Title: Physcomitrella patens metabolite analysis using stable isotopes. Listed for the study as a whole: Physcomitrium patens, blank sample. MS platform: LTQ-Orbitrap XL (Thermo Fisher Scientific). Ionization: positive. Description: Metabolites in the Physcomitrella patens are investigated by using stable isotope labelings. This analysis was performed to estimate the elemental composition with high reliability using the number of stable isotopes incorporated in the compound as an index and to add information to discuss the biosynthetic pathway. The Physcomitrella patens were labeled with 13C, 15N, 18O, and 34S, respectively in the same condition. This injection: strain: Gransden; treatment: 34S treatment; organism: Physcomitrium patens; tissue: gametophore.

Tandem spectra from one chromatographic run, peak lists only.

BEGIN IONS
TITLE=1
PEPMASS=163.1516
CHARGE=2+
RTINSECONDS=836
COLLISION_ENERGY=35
267.161 23
266.190 35
253.306 13
252.249 100
225.170 11
224.171 59
211.171 5
182.179 9
133.860 4
60.093 23
59.013 68
58.030 38
END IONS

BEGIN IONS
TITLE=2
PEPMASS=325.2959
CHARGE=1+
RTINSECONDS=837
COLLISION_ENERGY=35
267.203 100
266.206 21
211.164 24
210.159 13
END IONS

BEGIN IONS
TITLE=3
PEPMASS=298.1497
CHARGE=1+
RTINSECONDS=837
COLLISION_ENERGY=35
280.690 100
166.156 24
118.931 51
101.093 7
END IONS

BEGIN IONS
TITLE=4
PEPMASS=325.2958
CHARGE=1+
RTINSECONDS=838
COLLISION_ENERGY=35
267.321 15
266.214 100
210.169 33
END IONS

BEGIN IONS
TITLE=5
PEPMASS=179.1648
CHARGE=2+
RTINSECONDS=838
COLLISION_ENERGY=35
286.234 8
269.142 9
170.724 100
149.700 7
END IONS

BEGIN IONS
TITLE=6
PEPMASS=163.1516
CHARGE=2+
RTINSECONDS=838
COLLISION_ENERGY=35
268.188 5
267.305 16
266.284 41
254.264 4
253.313 16
252.225 100
225.259 9
224.202 76
182.191 9
133.742 6
59.990 21
59.047 59
58.016 36
END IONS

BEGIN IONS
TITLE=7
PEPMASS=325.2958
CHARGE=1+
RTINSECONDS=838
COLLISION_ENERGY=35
267.213 100
239.273 9
211.190 24
210.248 14
END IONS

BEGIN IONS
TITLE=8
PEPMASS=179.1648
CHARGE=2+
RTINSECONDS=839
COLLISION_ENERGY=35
286.298 10
269.105 11
170.774 100
149.715 9
END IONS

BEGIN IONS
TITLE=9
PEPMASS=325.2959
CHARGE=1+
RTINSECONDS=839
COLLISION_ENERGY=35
267.211 16
266.217 100
238.205 11
210.202 34
END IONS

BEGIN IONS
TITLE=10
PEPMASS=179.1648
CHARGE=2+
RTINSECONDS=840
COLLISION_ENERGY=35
286.256 8
269.174 9
170.654 100
149.716 7
END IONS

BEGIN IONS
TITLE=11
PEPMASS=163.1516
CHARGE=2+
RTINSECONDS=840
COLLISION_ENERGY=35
267.202 22
266.259 40
253.281 16
252.251 100
225.228 11
224.263 68
211.273 4
182.135 9
133.619 5
60.105 23
59.026 69
58.035 40
END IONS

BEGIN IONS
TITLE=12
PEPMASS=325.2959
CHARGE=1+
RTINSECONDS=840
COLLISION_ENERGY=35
267.265 100
266.223 22
239.289 9
211.213 25
210.162 14
END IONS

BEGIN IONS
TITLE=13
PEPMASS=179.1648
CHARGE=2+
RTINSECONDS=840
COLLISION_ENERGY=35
286.269 10
269.195 11
170.785 100
149.727 9
END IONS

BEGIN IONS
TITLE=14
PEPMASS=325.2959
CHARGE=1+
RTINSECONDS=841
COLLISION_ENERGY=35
267.280 17
266.192 100
210.204 33
END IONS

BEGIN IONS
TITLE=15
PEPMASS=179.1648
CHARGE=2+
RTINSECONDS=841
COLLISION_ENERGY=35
286.273 11
269.125 12
170.701 100
149.679 8
END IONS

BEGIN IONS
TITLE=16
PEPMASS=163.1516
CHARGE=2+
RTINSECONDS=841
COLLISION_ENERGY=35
268.248 5
267.220 22
266.272 39
253.216 20
252.232 100
225.227 9
224.209 83
211.177 8
210.306 5
182.240 9
133.697 6
60.026 24
59.101 66
58.015 45
END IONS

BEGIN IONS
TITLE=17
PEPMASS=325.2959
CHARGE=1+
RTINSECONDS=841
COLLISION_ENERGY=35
267.197 100
266.229 20
239.279 8
211.216 22
210.185 13
END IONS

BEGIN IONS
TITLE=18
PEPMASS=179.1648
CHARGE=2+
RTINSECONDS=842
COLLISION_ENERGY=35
286.209 10
269.119 11
170.746 100
149.751 9
END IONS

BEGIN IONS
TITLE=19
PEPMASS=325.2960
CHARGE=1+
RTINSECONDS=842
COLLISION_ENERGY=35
267.183 16
266.203 100
238.242 9
211.219 4
210.191 37
END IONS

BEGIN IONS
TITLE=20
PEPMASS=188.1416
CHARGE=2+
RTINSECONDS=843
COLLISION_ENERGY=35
317.161 37
316.207 35
303.250 10
302.221 77
232.203 50
217.214 25
210.138 83
179.689 39
158.648 24
126.192 44
107.038 100
60.028 14
59.035 26
58.071 24
END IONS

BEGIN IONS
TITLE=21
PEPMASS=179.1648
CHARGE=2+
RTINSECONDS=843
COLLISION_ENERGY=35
286.249 13
269.229 13
170.697 100
149.730 10
END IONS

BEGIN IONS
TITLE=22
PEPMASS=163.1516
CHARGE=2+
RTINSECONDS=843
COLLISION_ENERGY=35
268.304 5
267.145 17
266.288 41
253.298 23
252.229 100
225.184 12
224.192 79
211.207 5
182.324 9
133.753 6
60.056 24
58.997 71
58.004 38
END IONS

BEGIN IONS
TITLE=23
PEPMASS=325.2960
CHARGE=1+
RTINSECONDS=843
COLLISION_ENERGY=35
267.204 100
266.236 22
211.160 23
210.225 14
END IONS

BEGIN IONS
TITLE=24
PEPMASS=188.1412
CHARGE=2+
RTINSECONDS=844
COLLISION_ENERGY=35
317.232 29
316.300 45
303.256 13
302.301 83
232.126 52
217.188 26
211.220 18
210.158 82
180.592 14
126.142 34
107.107 100
60.127 12
59.052 26
58.063 23
END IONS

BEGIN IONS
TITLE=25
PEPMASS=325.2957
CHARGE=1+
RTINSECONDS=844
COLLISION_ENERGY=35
266.225 100
210.190 30
END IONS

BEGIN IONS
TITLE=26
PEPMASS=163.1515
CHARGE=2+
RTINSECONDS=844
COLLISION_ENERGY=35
268.251 7
267.124 20
266.186 32
253.306 14
252.326 100
225.322 10
224.209 68
210.268 5
182.197 6
133.647 9
60.129 19
59.050 54
58.033 32
END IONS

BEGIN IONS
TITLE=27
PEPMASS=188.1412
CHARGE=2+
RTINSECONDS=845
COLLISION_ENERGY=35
318.297 15
317.192 36
316.319 40
303.214 15
302.264 76
232.258 47
217.156 23
211.279 11
210.218 70
126.188 44
107.013 100
60.028 12
59.016 28
58.009 26
END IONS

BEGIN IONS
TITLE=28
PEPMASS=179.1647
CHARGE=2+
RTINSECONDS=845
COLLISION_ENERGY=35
286.255 13
269.165 12
170.708 100
149.706 10
END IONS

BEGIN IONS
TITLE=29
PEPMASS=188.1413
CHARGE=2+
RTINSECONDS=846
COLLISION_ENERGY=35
318.328 8
317.314 26
316.195 31
304.309 10
302.224 64
232.205 43
218.278 10
217.214 12
210.180 65
126.092 33
107.067 100
60.096 10
59.077 22
58.007 23
END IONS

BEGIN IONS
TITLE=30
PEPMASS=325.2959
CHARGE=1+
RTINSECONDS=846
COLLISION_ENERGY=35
266.197 100
238.257 9
210.190 28
196.190 4
END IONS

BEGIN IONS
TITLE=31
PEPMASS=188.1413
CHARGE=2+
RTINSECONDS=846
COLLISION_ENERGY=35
318.235 11
317.316 28
316.233 38
304.291 9
303.278 13
302.194 61
232.186 38
217.209 21
210.151 57
126.118 40
107.040 100
60.050 13
59.033 29
57.969 23
END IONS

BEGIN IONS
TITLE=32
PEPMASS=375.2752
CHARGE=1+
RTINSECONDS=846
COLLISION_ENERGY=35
316.232 100
288.330 13
260.191 38
END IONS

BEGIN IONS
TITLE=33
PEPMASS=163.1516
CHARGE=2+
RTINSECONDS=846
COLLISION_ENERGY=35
268.349 6
267.291 18
266.291 44
253.231 17
252.276 100
238.211 21
225.274 8
224.243 80
211.119 6
182.231 8
133.649 7
60.020 27
58.999 70
58.004 41
END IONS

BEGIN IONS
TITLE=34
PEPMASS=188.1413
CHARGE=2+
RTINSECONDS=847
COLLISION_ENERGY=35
318.280 9
317.277 21
316.273 42
303.286 16
302.265 73
232.204 43
217.206 26
211.282 11
210.160 72
126.152 42
107.151 100
60.077 17
59.031 26
57.992 28
END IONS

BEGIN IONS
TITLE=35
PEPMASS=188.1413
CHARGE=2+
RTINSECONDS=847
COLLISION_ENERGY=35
318.212 12
317.202 31
316.276 51
303.201 14
302.247 75
232.125 39
217.120 21
211.291 11
210.142 77
126.137 37
107.037 100
60.072 14
59.051 24
58.014 26
END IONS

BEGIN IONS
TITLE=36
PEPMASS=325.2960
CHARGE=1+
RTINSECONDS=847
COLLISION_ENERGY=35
266.201 100
210.191 26
196.148 14
END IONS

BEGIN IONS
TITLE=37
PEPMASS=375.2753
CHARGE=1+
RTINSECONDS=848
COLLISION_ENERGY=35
316.225 100
288.242 13
260.222 39
END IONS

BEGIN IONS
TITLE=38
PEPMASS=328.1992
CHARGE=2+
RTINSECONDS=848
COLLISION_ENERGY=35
188.343 100
END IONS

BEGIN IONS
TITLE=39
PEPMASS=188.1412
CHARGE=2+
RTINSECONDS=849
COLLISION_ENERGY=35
317.210 26
316.240 34
303.238 17
302.249 72
233.298 8
232.196 51
217.176 15
211.141 17
210.154 76
126.164 30
106.980 100
60.147 8
59.095 30
58.027 23
END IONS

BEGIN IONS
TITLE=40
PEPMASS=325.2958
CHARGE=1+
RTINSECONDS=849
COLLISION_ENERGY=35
266.221 100
238.337 8
210.212 23
196.217 24
END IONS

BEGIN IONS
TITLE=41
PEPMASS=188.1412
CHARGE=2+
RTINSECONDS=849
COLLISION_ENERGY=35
317.264 25
316.275 36
303.251 14
302.238 71
232.208 45
217.226 24
211.240 10
210.181 72
126.152 31
108.109 10
107.048 100
60.127 16
59.040 28
58.022 26
END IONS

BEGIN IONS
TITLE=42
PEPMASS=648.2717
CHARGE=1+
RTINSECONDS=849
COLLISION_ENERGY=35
630.145 7
463.138 100
445.145 5
329.007 10
320.186 82
302.196 11
191.071 18
END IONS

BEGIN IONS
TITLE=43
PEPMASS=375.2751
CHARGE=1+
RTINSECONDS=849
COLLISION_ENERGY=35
316.188 100
288.254 13
260.205 38
END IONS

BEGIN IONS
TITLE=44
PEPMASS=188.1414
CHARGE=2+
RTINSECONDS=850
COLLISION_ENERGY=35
317.207 25
316.294 34
303.249 13
302.219 71
232.173 39
217.229 24
211.310 12
210.190 71
167.946 12
126.128 37
107.045 100
60.069 12
59.082 25
57.983 28
END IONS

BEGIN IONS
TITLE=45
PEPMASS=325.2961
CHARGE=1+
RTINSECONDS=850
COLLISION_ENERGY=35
266.220 100
210.212 20
196.122 28
END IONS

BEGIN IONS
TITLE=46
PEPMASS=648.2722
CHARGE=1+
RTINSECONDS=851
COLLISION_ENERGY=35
630.242 8
463.220 100
445.108 4
329.066 8
320.206 78
302.133 12
191.134 18
END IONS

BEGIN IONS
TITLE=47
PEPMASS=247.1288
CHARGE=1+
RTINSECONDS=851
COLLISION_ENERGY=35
230.063 36
229.149 10
184.116 6
118.049 100
72.050 13
END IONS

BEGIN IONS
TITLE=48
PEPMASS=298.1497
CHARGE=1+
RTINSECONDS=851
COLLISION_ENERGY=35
279.754 10
250.234 10
152.176 5
118.915 100
101.016 18
END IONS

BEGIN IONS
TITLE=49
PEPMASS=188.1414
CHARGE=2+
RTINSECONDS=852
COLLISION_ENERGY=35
317.283 34
316.238 36
303.293 16
302.199 61
232.204 43
217.085 20
210.221 75
180.643 12
167.994 16
126.057 39
107.038 100
60.122 17
59.023 29
57.983 27
END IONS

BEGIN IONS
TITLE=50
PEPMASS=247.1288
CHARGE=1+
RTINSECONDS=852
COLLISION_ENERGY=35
230.114 37
229.118 9
184.134 5
118.045 100
72.055 13
END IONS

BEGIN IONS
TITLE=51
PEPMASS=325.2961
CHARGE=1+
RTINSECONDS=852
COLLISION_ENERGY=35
266.241 100
210.170 21
196.154 23
END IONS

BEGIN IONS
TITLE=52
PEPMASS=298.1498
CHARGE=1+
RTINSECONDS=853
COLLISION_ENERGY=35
280.747 100
279.700 6
279.031 4
250.290 11
152.175 4
118.931 86
101.140 16
END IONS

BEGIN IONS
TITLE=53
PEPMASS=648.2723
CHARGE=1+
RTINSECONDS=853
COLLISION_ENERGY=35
630.149 6
463.173 100
445.099 4
329.136 8
320.153 78
302.179 11
191.092 19
END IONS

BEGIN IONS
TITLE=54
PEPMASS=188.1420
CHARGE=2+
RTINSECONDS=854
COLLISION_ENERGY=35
317.207 22
316.277 35
303.296 14
302.240 68
232.248 39
217.128 18
210.159 72
180.798 17
168.023 24
126.109 34
107.070 100
60.123 14
59.021 26
58.039 23
END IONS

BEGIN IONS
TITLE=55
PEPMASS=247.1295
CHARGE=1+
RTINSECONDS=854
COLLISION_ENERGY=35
230.137 38
229.146 9
184.157 6
118.066 100
72.002 12
END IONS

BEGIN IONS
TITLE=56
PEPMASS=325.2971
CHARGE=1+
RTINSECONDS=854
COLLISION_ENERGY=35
266.187 100
238.277 9
210.176 23
196.163 18
END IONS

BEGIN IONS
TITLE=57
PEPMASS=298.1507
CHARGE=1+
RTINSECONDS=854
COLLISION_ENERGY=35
279.336 7
250.309 17
118.974 100
101.114 22
END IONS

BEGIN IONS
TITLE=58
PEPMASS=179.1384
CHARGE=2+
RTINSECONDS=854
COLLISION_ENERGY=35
287.323 7
286.211 65
270.223 6
269.153 11
170.718 100
155.248 21
149.602 10
72.024 21
END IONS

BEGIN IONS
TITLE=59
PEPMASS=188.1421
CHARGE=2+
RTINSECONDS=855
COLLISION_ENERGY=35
317.219 29
316.248 33
303.230 13
302.272 70
232.160 40
217.205 19
210.164 75
180.640 25
168.133 49
126.067 37
107.001 100
60.026 14
59.050 28
58.003 26
END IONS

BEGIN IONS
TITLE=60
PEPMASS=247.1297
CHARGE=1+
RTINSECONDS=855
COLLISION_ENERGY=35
230.141 34
229.248 10
184.188 5
118.073 100
72.058 11
END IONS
